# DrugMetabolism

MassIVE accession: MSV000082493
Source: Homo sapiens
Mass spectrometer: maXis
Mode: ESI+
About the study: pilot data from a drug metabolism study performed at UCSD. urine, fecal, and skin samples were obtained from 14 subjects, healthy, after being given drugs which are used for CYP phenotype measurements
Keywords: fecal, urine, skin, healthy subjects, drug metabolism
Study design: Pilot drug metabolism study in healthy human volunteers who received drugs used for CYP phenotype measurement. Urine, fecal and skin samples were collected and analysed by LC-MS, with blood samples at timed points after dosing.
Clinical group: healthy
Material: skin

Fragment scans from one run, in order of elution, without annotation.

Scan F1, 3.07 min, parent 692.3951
strong (>30%): 692.393
medium (5-30%): 89.053 95.044 95.083 105.030 133.080 177.108 210.121 221.135 265.161 289.179 305.163 315.189 321.672 325.865 349.201 351.213 359.225 365.137 372.230 379.215 481.272 486.901 497.454 531.905 546.127 555.325 559.540 628.879 629.628 650.174 653.538 668.795 681.898 690.411 690.726

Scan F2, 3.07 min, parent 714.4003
strong (>30%): 711.923 714.405
medium (5-30%): 169.101 251.142 254.145 310.182 340.205 352.872 353.215 356.108 365.201 371.111 371.219 381.188 385.223 391.742 429.246 456.281 468.018 483.130 519.975 523.307 527.643 539.524 547.179 557.845 576.339 576.905 589.827 602.057 631.654 639.952 708.081 710.175 711.402 712.427

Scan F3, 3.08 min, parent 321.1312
strong (>30%): 321.131
medium (5-30%): 319.115 319.149 319.182
weak (<5%): 127.074 135.089 136.999 139.075 139.116 141.088 143.086 145.067 160.072 168.091 169.096 179.073 185.083 189.110 191.107 209.096 226.023 230.095 239.058 247.096 256.122 271.087 275.090 288.164 302.102 303.167 304.172 305.173 311.132 317.131 319.220

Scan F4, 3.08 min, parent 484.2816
strong (>30%): 87.036 89.053 102.061 124.075 129.057 133.084 166.088 177.113 199.119 232.134 277.091 323.079 345.111 481.255 481.931 482.251
medium (5-30%): 80.050 111.070 144.060 168.111 175.089 183.030 183.960 191.072 265.074 267.121 295.093 300.112 334.085 352.974 353.176 405.202 409.225 453.263

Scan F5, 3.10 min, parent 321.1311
strong (>30%): 321.133
medium (5-30%): 221.073 319.114 319.189
weak (<5%): 110.102 123.084 130.996 132.988 134.094 135.113 137.052 145.080 150.052 151.095 167.109 179.070 179.087 181.089 185.127 199.076 201.094 211.061 232.056 233.071 233.114 233.141 243.046 247.112 249.039 255.095 274.064 288.132 301.257 305.246 311.166 319.234

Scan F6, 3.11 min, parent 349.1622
strong (>30%): 349.162
medium (5-30%): 105.030 291.146 324.037 347.189
weak (<5%): 83.040 85.059 104.064 123.041 125.054 149.055 160.973 167.040 172.029 173.094 178.059 179.076 185.047 207.132 227.129 232.091 233.118 238.165 241.152 249.109 273.153 275.203 280.173 281.024 285.167 293.212 303.169 306.063 331.081 347.127 347.250

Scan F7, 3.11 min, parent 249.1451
strong (>30%): 249.144
medium (5-30%): 95.044 114.969 121.095 132.980 139.036 155.999 163.026 177.052 178.992 191.109 200.034 205.000 206.162 209.031 215.026 216.020 216.103 225.269 237.085 238.068 247.070 247.127

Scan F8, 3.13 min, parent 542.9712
strong (>30%): 337.107
medium (5-30%): 89.053 109.060 131.059 133.079 149.098 166.092 177.120 195.072 205.036 221.136 233.078 257.067 279.084 279.125 283.177 305.165 317.092 330.090 333.167 337.887 342.171 352.171 364.145 384.129 393.213 412.246 439.183 456.159 529.697 540.338 540.624 541.174 541.290 542.968
weak (<5%): 217.077

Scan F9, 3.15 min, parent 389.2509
strong (>30%): 389.250
weak (<5%): 85.036 100.984 120.082 167.069 177.060 178.105 197.004 205.014 207.098 231.128 232.258 235.170 239.170 245.118 254.990 261.215 266.134 267.117 269.135 273.176 279.203 282.078 297.050 303.065 305.063 307.163 311.180 326.147 346.241 355.021 373.188 387.146 387.169 387.200 387.268

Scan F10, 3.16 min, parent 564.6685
strong (>30%): 249.145 337.103
medium (5-30%): 89.056 102.065 124.079 133.080 155.100 175.097 177.060 177.110 181.045 185.075 197.120 199.123 221.165 233.077 249.111 253.143 295.126 308.192 311.139 323.144 337.177 338.108 356.056 411.128 427.899 432.761 473.932 488.146 491.056 503.273 514.898 525.302 546.640 550.248

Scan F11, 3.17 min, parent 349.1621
strong (>30%): 349.163
weak (<5%): 85.061 101.056 109.024 135.038 167.101 173.119 177.087 189.039 195.114 199.058 207.093 209.074 227.174 247.112 269.066 279.118 282.090 287.087 287.162 287.243 291.115 296.092 297.678 307.156 314.182 329.011 330.198 330.689 335.724 336.937 338.672 347.091 347.155 347.183 347.233

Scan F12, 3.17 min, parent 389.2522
strong (>30%): 389.249
medium (5-30%): 225.083 258.003 335.203
weak (<5%): 93.066 109.058 137.131 155.067 163.065 165.094 171.031 172.120 177.057 188.109 197.085 214.075 217.038 218.144 220.053 244.172 263.162 271.054 271.095 273.077 277.052 287.947 290.100 292.145 293.172 298.047 309.114 309.147 311.050 333.170 357.200 387.151
